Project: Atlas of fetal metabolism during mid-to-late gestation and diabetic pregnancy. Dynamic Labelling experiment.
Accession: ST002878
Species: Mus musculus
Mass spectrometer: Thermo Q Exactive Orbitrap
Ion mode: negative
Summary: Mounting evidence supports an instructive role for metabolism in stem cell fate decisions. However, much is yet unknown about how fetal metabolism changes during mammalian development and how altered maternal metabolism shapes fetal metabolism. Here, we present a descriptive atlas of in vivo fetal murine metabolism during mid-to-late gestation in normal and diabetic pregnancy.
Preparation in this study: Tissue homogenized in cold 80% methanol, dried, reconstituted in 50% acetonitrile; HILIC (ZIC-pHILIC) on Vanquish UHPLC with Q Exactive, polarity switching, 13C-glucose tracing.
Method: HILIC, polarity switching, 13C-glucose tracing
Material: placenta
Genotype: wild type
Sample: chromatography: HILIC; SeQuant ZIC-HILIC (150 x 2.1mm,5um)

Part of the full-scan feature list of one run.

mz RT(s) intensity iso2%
134.9239 508 8.4e4 -
232.9009 508 8.2e4 -
330.8778 508 8.0e4 -
451.1242 508 7.1e4 -
372.1158 508 6.7e4 -
352.8596 508 6.7e4 -
336.0602 508 6.2e4 -
296.1212 508 5.7e4 -
450.8359 508 5.4e4 -
582.1192 508 5.2e4 -
746.2809 508 4.4e4 -
597.8623 508 3.9e4 -
185.0747 508 3.8e4 -
673.8570 508 3.8e4 -
196.9491 508 3.7e4 -
254.9354 508 2.5e4 -
156.9472 508 2.2e4 -
229.0923 508 2.0e4 -
308.0561 511 1.9e5 -
158.9236 511 1.8e5 -
174.9454 511 1.7e5 -
434.8621 511 1.7e5 -
136.9605 511 1.6e5 -
412.8804 511 1.5e5 -
254.9120 511 1.5e5 -
236.9012 511 1.4e5 -
220.8823 511 1.1e5 -
532.8383 511 9.6e4 -
456.8440 511 9.5e4 -
334.8782 511 9.2e4 -
196.8933 511 8.9e4 -
318.8752 511 7.9e4 -
554.8203 511 7.0e4 -
96.9639 511 4.8e4 -
445.0169 511 4.8e4 -
255.0740 511 4.6e4 -
236.8724 511 4.2e4 -
178.8827 511 4.2e4 -
610.1625 511 4.1e4 -
180.8984 511 3.9e4 -
570.7941 511 3.8e4 -
356.8598 511 3.7e4 -
472.8177 511 3.5e4 -
387.1159 511 3.5e4 -
674.7784 511 3.0e4 -
398.1286 511 3.0e4 -
261.0369 511 2.9e4 -
202.1181 511 2.6e4 -
178.9387 511 2.4e4 -
476.8178 511 2.4e4 -
285.0480 511 2.0e4 -
348.0240 515 9.9e4 -
220.8984 515 9.2e4 -
269.0532 515 7.7e4 -
576.8023 515 4.8e4 -
326.9720 515 4.0e4 -
340.8569 515 3.0e4 -
351.0362 515 2.3e4 -
476.9558 515 1.3e4 -
262.0313 518 2.0e5 -
265.0414 518 2.0e5 -
306.0820 518 1.1e5 -
467.0321 518 9.9e4 -
133.0059 518 7.2e4 -
565.0095 518 5.0e4 -
276.8650 518 2.9e4 -
489.9911 518 2.4e4 -
174.9165 518 2.1e4 -
100.0024 518 1.6e4 -
269.2475 518 1.5e4 -
292.0419 521 1.8e5 -
133.0085 521 1.4e5 -
143.0445 521 8.2e4 -
272.0877 521 6.6e4 -
158.9424 521 5.7e4 -
294.0484 521 4.7e4 -
177.0325 521 3.9e4 -
264.0381 521 3.9e4 -
286.0120 521 3.5e4 -
651.1142 521 3.4e4 -
435.1171 521 3.4e4 -
175.0168 521 2.9e4 -
241.5439 521 2.8e4 -
478.8258 521 2.6e4 -
580.0762 521 2.6e4 -
145.0502 521 2.4e4 -
295.0518 521 2.4e4 -
396.8522 521 1.9e4 -
504.0817 524 1.8e5 -
601.1359 524 1.6e5 -
236.9866 524 9.5e4 -
238.9091 524 7.3e4 -
285.0177 524 5.7e4 -
602.0583 524 4.0e4 -
526.0635 524 3.8e4 -
358.8675 524 3.7e4 -
167.9428 524 2.6e4 -
380.8495 524 2.5e4 -
298.8758 524 1.5e4 -
149.0453 524 1.3e4 -
124.0388 524 1.2e4 -
217.9877 524 1.1e4 -
277.0318 528 1.9e5 -
299.0136 528 1.8e5 -
395.0617 528 1.7e5 -
75.0073 528 1.4e5 -
367.1033 528 1.4e5 -
215.0314 528 1.3e5 -
283.0287 528 1.2e5 -
293.0452 528 9.6e4 -
319.0422 528 9.6e4 19
320.9954 528 8.7e4 -
260.8912 528 8.5e4 -
125.0227 528 8.2e4 -
361.0056 528 7.0e4 -
99.0072 528 6.9e4 -
348.9537 528 6.6e4 -
228.0475 528 6.3e4 -
141.0177 528 5.7e4 -
444.0893 528 5.3e4 -
159.0282 528 4.7e4 -
605.1908 528 4.7e4 -
177.0389 528 3.9e4 -
439.0944 528 3.5e4 -
468.9120 528 3.3e4 -
97.0279 528 3.3e4 -
221.0109 528 3.2e4 -
342.9770 528 3.0e4 -
262.9927 528 2.6e4 -
408.9898 528 2.3e4 -
453.0735 528 2.3e4 -
224.0316 528 2.0e4 -
644.1778 528 1.9e4 -
83.0123 528 1.8e4 -
370.9355 528 1.8e4 -
104.0338 528 1.7e4 -
145.1218 528 1.6e4 -
84.0076 528 1.4e4 -
126.0545 528 1.1e4 -
289.1142 531 2.0e5 14
228.9952 531 1.7e5 -
168.9891 531 1.6e5 -
383.1178 531 1.3e5 -
157.0102 531 1.0e5 -
425.1278 531 8.0e4 -
135.0227 531 6.9e4 -
154.9805 531 6.6e4 -
153.9881 531 5.9e4 -
171.9991 531 4.2e4 -
271.1037 531 4.0e4 -
443.1386 531 4.0e4 -
281.0866 531 3.2e4 -
256.9897 531 2.3e4 -
263.0762 531 1.9e4 -
119.0333 531 1.7e4 -
405.0996 534 8.7e4 -
426.0629 534 8.4e4 -
221.0652 534 6.8e4 -
216.9798 534 6.7e4 -
522.0393 534 6.5e4 -
283.5241 534 5.6e4 -
453.0186 534 4.8e4 -
706.9858 534 3.5e4 -
685.0037 534 3.1e4 -
593.0472 534 2.8e4 -
590.0367 534 2.3e4 -
386.0142 534 2.0e4 -
313.0336 534 1.5e4 -
587.0270 537 1.3e5 18
175.0345 537 1.2e5 -
111.0184 537 9.7e4 -
535.0346 537 8.4e4 -
402.0788 537 7.4e4 -
285.0291 537 5.0e4 -
242.0139 537 4.7e4 -
300.8836 537 4.1e4 -
609.0083 537 3.7e4 -
240.8884 537 3.6e4 -
447.0606 541 1.9e5 -
258.9908 541 1.4e5 -
203.1023 541 1.2e5 -
304.0596 541 7.0e4 -
469.0424 541 6.6e4 -
198.9352 541 3.6e4 -
480.9982 541 2.7e4 -
316.8575 541 1.8e4 -
201.9848 541 1.6e4 -
166.0601 541 1.6e4 -
340.8759 541 1.5e4 -
307.0789 541 1.5e4 -
174.0393 541 1.5e4 -
536.0662 544 1.5e5 -
365.0589 544 6.0e4 -
150.0404 544 5.0e4 -
772.2158 544 3.1e4 -
200.9849 544 2.9e4 -
368.0575 544 2.5e4 -
362.0305 544 2.3e4 -
280.8811 544 2.3e4 -
547.9537 544 2.2e4 -
